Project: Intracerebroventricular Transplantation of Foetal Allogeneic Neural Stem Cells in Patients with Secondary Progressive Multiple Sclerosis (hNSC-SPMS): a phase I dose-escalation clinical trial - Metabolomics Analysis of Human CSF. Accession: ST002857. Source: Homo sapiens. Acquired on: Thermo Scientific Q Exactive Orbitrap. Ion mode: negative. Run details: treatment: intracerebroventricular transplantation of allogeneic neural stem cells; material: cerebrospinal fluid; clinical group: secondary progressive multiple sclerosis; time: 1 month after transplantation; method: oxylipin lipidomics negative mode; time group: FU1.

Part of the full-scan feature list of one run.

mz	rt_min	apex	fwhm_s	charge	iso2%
795.147	5.74	1.0e5	3	1	104
205.098	5.74	2.1e4	3	-	-
659.027	5.75	1.8e5	3	1	48
143.045	5.75	1.6e5	3	-	-
173.071	5.75	2.1e4	3	-	-
201.077	5.75	1.8e4	3	-	-
216.124	5.76	2.4e4	2	-	-
379.269	5.76	2.2e4	6	-	-
189.066	5.76	2.0e4	3	-	-
597.080	5.76	1.4e5	2	1	33
522.326	5.76	7.7e4	3	-	-
701.166	5.77	2.1e5	3	1	27
589.070	5.77	1.1e5	2	1	-
771.116	5.77	9.9e4	1	1	36
685.112	5.77	8.4e4	2	-	-
681.151	5.77	7.8e4	3	-	-
519.855	5.77	6.1e4	1	-	-
477.343	5.77	4.0e4	4	-	-
414.997	5.77	3.7e4	3	-	-
433.011	5.77	2.9e4	2	-	-
423.009	5.77	1.8e5	2	1	21
304.964	5.77	1.8e5	2	-	-
347.011	5.77	1.6e5	2	1	-
699.148	5.77	1.6e5	2	1	-
539.092	5.77	1.6e5	2	1	18
695.165	5.77	1.4e5	2	-	-
465.056	5.77	1.2e5	2	1	-
710.165	5.77	1.2e5	2	1	40
703.142	5.77	8.3e4	1	-	-
739.192	5.77	7.3e4	2	1	-
704.144	5.77	6.7e4	2	-	-
682.150	5.77	6.5e4	2	1	-
389.058	5.77	6.4e4	2	-	-
735.063	5.77	5.8e4	5	1	-
453.037	5.77	5.7e4	1	-	-
232.924	5.77	5.6e4	1	-	-
274.972	5.77	5.1e4	1	-	-
725.176	5.77	4.3e4	2	-	-
715.182	5.77	4.3e4	2	-	-
680.154	5.77	4.0e4	2	-	-
